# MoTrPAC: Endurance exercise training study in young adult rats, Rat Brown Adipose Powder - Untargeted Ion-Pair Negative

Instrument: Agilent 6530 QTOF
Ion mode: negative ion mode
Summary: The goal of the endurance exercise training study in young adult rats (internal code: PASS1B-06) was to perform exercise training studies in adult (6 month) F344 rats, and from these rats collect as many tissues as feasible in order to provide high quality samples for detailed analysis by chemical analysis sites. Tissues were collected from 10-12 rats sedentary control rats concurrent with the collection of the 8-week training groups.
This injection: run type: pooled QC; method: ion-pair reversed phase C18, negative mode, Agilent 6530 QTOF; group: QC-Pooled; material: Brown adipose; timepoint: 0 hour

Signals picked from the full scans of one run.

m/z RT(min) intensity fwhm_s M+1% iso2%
383.292 14.98 2.0e3 4 - -
656.267 15.00 9.0e3 5 - -
423.251 15.00 3.6e3 4 - -
826.225 15.00 2.3e3 4 - -
275.202 15.00 2.0e3 4 - -
655.422 15.02 9.0e3 5 51 13
1052.337 15.02 8.7e3 8 51 25
557.362 15.02 8.0e3 4 37 -
948.372 15.02 7.0e3 5 41 -
543.307 15.02 6.0e3 6 - -
1104.589 15.02 5.4e3 4 55 -
1090.621 15.02 3.9e3 5 - -
741.246 15.02 3.7e3 4 - -
540.332 15.02 3.6e3 7 - -
620.357 15.02 3.1e3 5 - -
546.284 15.02 3.1e3 7 - -
1121.680 15.02 2.6e3 4 70 -
213.186 15.02 2.5e3 5 - -
1189.562 15.02 2.4e3 4 55 -
977.562 15.02 2.3e3 4 75 -
399.250 15.02 2.2e3 4 - -
844.516 15.03 6.5e3 6 54 -
558.287 15.03 6.2e3 4 - -
412.253 15.03 6.0e3 6 28 -
1080.588 15.03 5.7e3 4 56 -
646.234 15.03 5.2e3 6 35 -
1097.679 15.03 4.8e3 4 52 -
504.306 15.03 4.1e3 5 - -
731.211 15.03 4.0e3 5 25 -
1165.565 15.03 3.0e3 5 - -
816.189 15.03 2.7e3 5 - -
1006.208 15.05 6.7e3 7 29 -
271.228 15.05 4.4e3 5 - -
830.501 15.05 3.7e3 6 54 25
943.509 15.05 3.7e3 5 72 -
816.484 15.05 2.7e3 6 - -
858.532 15.07 7.9e3 4 61 23
881.569 15.07 6.9e3 4 53 -
1091.186 15.07 4.8e3 8 27 -
349.205 15.07 4.3e3 5 - -
1176.164 15.07 3.4e3 8 50 -
496.307 15.07 3.3e3 6 - -
554.298 15.07 2.8e3 20 - -
402.297 15.07 2.5e3 30 - -
966.548 15.07 2.1e3 4 - -
671.353 15.07 2.0e3 4 49 -
496.268 15.08 5.8e3 4 - -
251.202 15.08 4.8e3 6 - -
532.193 15.08 4.6e3 5 - -
617.170 15.08 3.4e3 4 - -
496.233 15.08 3.2e3 6 - -
702.147 15.08 2.8e3 5 - -
787.124 15.08 2.0e3 4 - -
1116.633 15.08 2.0e3 6 - -
682.283 15.10 9.8e3 6 39 -
1050.321 15.10 6.7e3 7 51 -
509.155 15.10 5.6e3 11 - -
767.261 15.10 4.7e3 5 38 -
433.237 15.10 3.7e3 6 - -
568.254 15.10 3.6e3 7 - -
298.157 15.10 3.4e3 22 - -
852.238 15.10 3.3e3 5 - -
409.307 15.10 2.6e3 5 - -
614.331 15.10 2.2e3 7 - -
937.214 15.10 2.1e3 5 - -
307.195 15.12 8.3e3 5 - -
405.262 15.12 7.1e3 4 - -
647.321 15.12 5.7e3 5 - -
611.272 15.12 5.2e3 4 - -
567.291 15.12 4.4e3 4 - -
342.265 15.12 4.3e3 4 - -
472.303 15.12 4.0e3 7 - -
594.133 15.12 4.0e3 10 - -
469.292 15.12 3.6e3 6 - -
849.065 15.12 2.3e3 10 - -
696.250 15.12 2.1e3 5 - -
716.315 15.12 2.0e3 5 - -
628.364 15.13 4.3e3 6 54 -
1052.655 15.13 3.6e3 4 82 -
680.363 15.13 3.5e3 5 34 -
569.320 15.13 3.4e3 6 - -
636.352 15.13 3.3e3 6 - -
537.257 15.13 3.1e3 4 - -
1076.654 15.13 3.1e3 5 46 -
834.531 15.13 3.1e3 7 - -
570.322 15.13 2.7e3 12 - -
1137.630 15.13 2.7e3 4 - -
919.510 15.13 2.2e3 5 - -
464.280 15.13 2.0e3 5 - -
897.231 15.15 9.6e3 6 - -
982.210 15.15 6.8e3 6 31 -
1067.187 15.15 4.6e3 6 32 -
573.423 15.15 4.2e3 5 42 -
1152.166 15.15 3.9e3 6 33 -
445.294 15.15 2.0e3 4 - -
558.209 15.17 6.2e3 5 - -
607.262 15.17 5.9e3 7 - -
643.185 15.17 4.1e3 5 - -
728.162 15.17 4.0e3 5 - -
826.787 15.17 3.4e3 12 - -
813.140 15.17 3.1e3 5 - -
406.264 15.17 3.0e3 6 35 -
367.232 15.17 2.8e3 16 - -
629.243 15.17 2.4e3 5 - -
471.264 15.17 2.2e3 19 - -
714.220 15.17 2.1e3 5 - -
239.201 15.17 2.0e3 9 - -
381.232 15.18 9.6e3 4 - -
594.268 15.18 9.1e3 5 35 -
656.832 15.18 5.6e3 13 - -
679.110 15.18 4.6e3 10 - -
640.347 15.18 3.8e3 9 50 -
657.277 15.18 3.4e3 5 - -
764.226 15.18 3.4e3 5 - -
656.367 15.18 3.1e3 5 - -
996.741 15.18 3.0e3 8 - -
898.120 15.18 2.5e3 4 - -
741.810 15.20 4.9e3 13 - -
297.244 15.20 4.1e3 6 - -
679.249 15.20 4.0e3 5 40 -
764.088 15.20 3.0e3 11 33 -
419.277 15.20 2.9e3 6 - -
593.368 15.20 2.8e3 5 47 -
356.281 15.20 2.6e3 4 - -
849.203 15.20 2.2e3 5 - -
1081.718 15.20 2.0e3 11 - -
502.294 15.22 6.7e3 5 - -
459.298 15.22 6.0e3 5 - -
593.305 15.22 3.4e3 6 - -
316.921 15.22 3.4e3 13 - -
801.528 15.22 3.0e3 4 - -
651.079 15.22 1.9e3 12 - -
458.349 15.23 8.2e3 4 34 -
801.233 15.23 8.0e3 6 33 -
461.323 15.23 7.4e3 5 - -
571.854 15.23 6.5e3 13 - -
886.211 15.23 6.4e3 5 34 -
425.259 15.23 6.2e3 5 - -
486.876 15.23 6.2e3 14 - -
435.298 15.23 6.0e3 5 43 -
1056.165 15.23 5.2e3 4 - -
971.190 15.23 5.2e3 4 24 -
431.278 15.23 5.0e3 5 42 -
563.271 15.23 4.8e3 5 - -
549.320 15.23 4.7e3 6 - -
401.899 15.23 4.7e3 13 - -
368.279 15.23 4.1e3 4 - -
923.653 15.23 4.0e3 4 - -
668.312 15.23 3.9e3 5 - -
161.093 15.23 3.8e3 6 - -
543.327 15.23 3.8e3 7 - -
692.314 15.23 3.3e3 6 - -
231.943 15.23 3.1e3 14 - -
911.764 15.23 3.0e3 12 - -
1141.144 15.23 3.0e3 5 - -
862.270 15.23 2.9e3 4 - -
713.354 15.23 2.8e3 5 - -
386.195 15.23 2.6e3 5 - -
719.275 15.23 2.6e3 4 - -
733.227 15.23 2.2e3 4 - -
432.216 15.23 2.1e3 8 - -
673.364 15.23 2.0e3 8 - -
604.363 15.25 8.6e3 6 - -
924.371 15.25 5.3e3 5 37 -
469.284 15.25 4.7e3 5 - -
687.384 15.25 4.0e3 6 - -
205.083 15.25 3.7e3 6 - -
648.249 15.25 3.2e3 5 - -
506.291 15.25 3.2e3 7 - -
460.288 15.25 3.1e3 4 - -
753.290 15.25 2.7e3 5 - -
707.211 15.27 4.0e3 5 - -
792.188 15.27 3.5e3 3 - -
1126.612 15.27 2.7e3 6 - -
1041.633 15.27 2.6e3 5 56 -
390.312 15.27 2.5e3 32 - -
566.501 15.27 2.1e3 5 - -
877.169 15.27 2.1e3 4 - -
526.458 15.27 2.0e3 4 - -
813.257 15.28 6.7e3 10 - -
1019.651 15.28 6.5e3 5 53 -
622.234 15.28 5.5e3 8 39 -
898.235 15.28 4.6e3 9 - -
481.328 15.28 4.6e3 5 - -
534.283 15.28 3.8e3 7 - -
1078.665 15.28 3.4e3 4 - -
362.195 15.30 7.6e3 6 23 -
359.221 15.30 7.4e3 5 - -
1032.588 15.30 6.7e3 8 61 -
1117.567 15.30 3.7e3 4 51 -
724.302 15.30 2.9e3 8 48 -
521.310 15.30 2.4e3 7 - -
792.486 15.30 2.1e3 8 44 -
540.333 15.31 5.8e3 5 - -
1134.657 15.31 4.3e3 6 51 -
414.269 15.31 4.2e3 5 - -
807.508 15.31 3.9e3 7 38 -
806.502 15.31 3.8e3 9 - -
528.475 15.31 3.7e3 12 28 -
820.517 15.31 3.4e3 8 66 -
382.296 15.31 3.3e3 4 - -
530.303 15.31 3.1e3 6 - -
143.992 15.31 3.1e3 15 - -
353.217 15.31 2.4e3 10 30 -
385.271 15.31 2.2e3 8 - -
520.308 15.31 2.1e3 6 - -
718.354 15.31 2.0e3 7 47 -
721.328 15.33 3.3e3 7 - -
904.568 15.33 2.9e3 5 64 -
982.672 15.33 2.5e3 5 56 -
477.393 15.33 2.4e3 4 - -
376.252 15.33 2.0e3 5 - -
982.208 15.35 8.5e3 9 38 15
950.387 15.35 5.8e3 6 48 -
351.221 15.35 4.8e3 5 - -
1067.651 15.35 4.5e3 6 61 -
1152.627 15.35 3.4e3 5 63 -
814.260 15.35 2.3e3 6 - -
494.215 15.35 2.0e3 8 - -
484.365 15.36 6.5e3 6 32 -
1067.187 15.36 5.0e3 11 - -
742.272 15.36 4.6e3 6 34 -
487.340 15.36 4.3e3 6 - -
1152.164 15.36 3.9e3 6 - -
569.345 15.36 3.7e3 5 - -
401.266 15.36 3.2e3 4 - -
827.251 15.36 2.6e3 5 - -
1026.320 15.36 2.4e3 7 63 -
424.345 15.36 2.3e3 5 27 -
382.248 15.36 2.0e3 5 - -
912.228 15.36 2.0e3 5 - -
485.283 15.38 4.6e3 5 - -
957.596 15.40 7.9e3 5 49 -
1058.604 15.40 7.3e3 5 53 19
1143.582 15.40 3.6e3 6 46 -
541.291 15.40 3.4e3 5 - -
979.577 15.40 3.3e3 4 - -
381.247 15.40 3.3e3 12 - -
966.642 15.40 3.0e3 4 67 -
363.222 15.40 2.8e3 5 - -
547.323 15.40 2.2e3 5 - -
818.205 15.41 7.7e3 7 29 -
1084.620 15.41 7.4e3 5 60 -
903.182 15.41 5.2e3 7 26 -
1163.646 15.41 5.1e3 7 56 25
988.161 15.41 3.6e3 8 32 -
1052.336 15.41 3.6e3 11 57 26
1073.138 15.41 3.3e3 7 - -
568.348 15.41 2.8e3 8 - -
560.380 15.41 2.3e3 5 - -
645.277 15.41 2.2e3 4 - -
1064.556 15.41 2.0e3 4 - -
622.375 15.41 1.9e3 7 - -
662.366 15.43 6.9e3 6 24 -
437.291 15.43 6.4e3 5 - -
665.341 15.43 6.4e3 6 44 -
1189.661 15.43 5.1e3 6 64 -
435.253 15.43 4.5e3 7 - -
1169.597 15.43 3.4e3 5 55 -
613.289 15.43 3.3e3 6 - -
255.228 15.45 6.2e3 5 - -
748.550 15.45 6.2e3 6 57 -
529.427 15.45 6.1e3 5 27 -
633.354 15.45 4.9e3 6 40 -
420.199 15.45 4.6e3 5 - -
498.249 15.45 3.5e3 5 - -
729.387 15.45 3.2e3 6 45 -
435.130 15.45 3.0e3 7 - -
417.225 15.45 3.0e3 6 - -
566.352 15.45 2.0e3 4 - -
1008.225 15.46 8.1e3 6 28 -
1093.203 15.46 5.5e3 7 31 -
1178.180 15.46 4.1e3 7 34 -
395.249 15.46 4.1e3 5 - -
630.377 15.46 2.1e3 6 - -
848.584 15.48 4.9e3 5 69 -
603.440 15.48 4.1e3 4 46 -
607.495 15.48 4.0e3 4 - -
457.401 15.48 2.2e3 7 - -
410.241 15.50 4.0e3 5 - -
444.308 15.50 3.0e3 5 - -
509.147 15.50 2.1e3 4 - -
439.275 15.51 3.6e3 4 - -
1120.668 15.51 2.9e3 5 65 29
568.357 15.51 2.4e3 7 - -
1179.629 15.51 2.0e3 6 86 -
1194.164 15.53 7.6e3 6 37 11
241.218 15.53 7.1e3 6 - -
1094.653 15.53 4.2e3 5 57 24
766.302 15.53 2.6e3 6 - -
743.448 15.53 2.6e3 7 43 -
1058.593 15.55 3.1e3 4 - -
576.360 15.55 2.8e3 6 34 -
483.303 15.55 2.7e3 5 - -
606.239 15.56 6.9e3 6 26 -
691.216 15.56 5.2e3 6 27 -
776.194 15.56 5.1e3 6 - -
518.288 15.56 2.9e3 4 - -
946.147 15.56 2.4e3 6 - -
527.328 15.56 2.0e3 5 - -
538.350 15.58 6.8e3 6 33 -
485.145 15.58 4.4e3 5 - -
467.240 15.58 3.6e3 5 38 -
798.564 15.58 3.2e3 5 56 -
504.310 15.58 3.2e3 6 - -
861.172 15.58 2.9e3 7 30 -
623.417 15.60 9.6e3 6 44 10
609.351 15.60 7.6e3 6 36 -
737.488 15.60 5.7e3 5 - -
470.213 15.60 5.3e3 5 - -
796.260 15.60 2.9e3 5 - -
558.263 15.60 2.8e3 4 - -
520.313 15.60 2.5e3 6 48 -
716.236 15.61 9.4e3 6 - -
801.216 15.61 6.3e3 6 63 18
886.194 15.61 5.3e3 7 59 -
494.300 15.61 5.2e3 98 - -
466.297 15.61 5.1e3 6 - -
971.170 15.61 4.3e3 7 55 -
1141.126 15.61 2.8e3 5 - -
606.378 15.61 2.8e3 5 44 -
358.297 15.61 2.6e3 6 - -
708.396 15.61 2.0e3 7 - -
560.225 15.63 6.2e3 5 30 -
605.456 15.63 6.2e3 3 38 -
645.202 15.63 6.0e3 5 - -
730.178 15.63 4.8e3 5 - -
815.157 15.63 4.6e3 5 21 -
546.283 15.63 3.9e3 9 - -
594.343 15.63 3.2e3 5 - -
900.137 15.63 3.2e3 5 - -
1056.148 15.63 3.1e3 6 58 28
472.268 15.63 2.3e3 4 - -
985.113 15.63 2.1e3 5 35 -
1070.088 15.63 1.9e3 5 - -
656.315 15.65 4.9e3 6 36 -
826.270 15.65 4.8e3 5 41 -
741.291 15.65 3.0e3 7 44 -
996.224 15.65 2.9e3 7 46 -
449.188 15.66 7.4e3 6 25 -
788.583 15.66 6.1e3 4 63 27
717.235 15.66 5.8e3 7 29 -
547.278 15.66 5.5e3 6 31 -
437.311 15.66 5.3e3 5 - -
774.564 15.66 4.0e3 6 64 -
528.216 15.66 3.3e3 6 - -
911.248 15.66 3.3e3 7 40 -
458.171 15.66 2.1e3 6 - -
765.273 15.66 2.1e3 6 - -
1081.202 15.66 2.1e3 8 - -
800.581 15.66 2.0e3 8 61 -
443.239 15.68 8.6e3 6 32 -
666.432 15.68 8.4e3 5 39 -
883.677 15.68 7.8e3 4 54 -
299.259 15.68 7.1e3 6 22 -
461.144 15.68 6.9e3 6 38 47
680.297 15.68 4.5e3 6 41 -
642.362 15.68 3.9e3 7 47 -
531.191 15.68 2.7e3 6 - -
609.526 15.70 3.3e3 7 61 -
750.072 15.70 2.1e3 24 - -
736.056 15.70 2.0e3 15 - -
947.864 15.70 2.0e3 7 57 -
416.284 15.71 7.5e3 5 28 -
433.292 15.71 5.6e3 6 33 -
508.306 15.71 3.8e3 6 35 -
370.296 15.71 3.3e3 6 - -
550.325 15.71 2.9e3 5 30 -
1122.996 15.71 2.5e3 18 - -
631.470 15.73 3.8e3 4 53 -
565.288 15.75 7.5e3 6 27 -
650.264 15.75 4.3e3 5 33 -
735.242 15.75 4.0e3 5 - -
802.595 15.75 3.9e3 4 33 -
540.366 15.75 3.8e3 6 48 -
905.196 15.75 2.9e3 5 - -
990.175 15.75 2.2e3 6 - -
628.319 15.75 1.9e3 6 - -
414.226 15.76 9.6e3 5 30 -
411.252 15.76 7.5e3 5 - -
543.341 15.76 6.8e3 7 36 -
706.311 15.76 5.1e3 6 32 -
852.611 15.76 4.6e3 5 61 -
384.312 15.76 3.7e3 8 38 -
481.124 15.76 2.7e3 19 - -
387.285 15.76 2.4e3 4 - -
508.335 15.76 2.1e3 4 - -
495.302 15.76 2.1e3 33 - -
667.356 15.78 6.0e3 6 - -
1193.693 15.78 3.8e3 5 71 -
522.320 15.78 2.6e3 5 - -
409.265 15.78 2.5e3 4 - -
1180.195 15.80 7.7e3 9 36 15
1108.716 15.80 7.2e3 5 51 24
664.383 15.80 5.4e3 5 40 -
790.597 15.80 2.4e3 6 64 -
465.300 15.80 2.2e3 7 - -
349.237 15.81 3.0e3 5 - -
352.211 15.81 2.9e3 5 - -
952.403 15.83 6.8e3 6 52 25
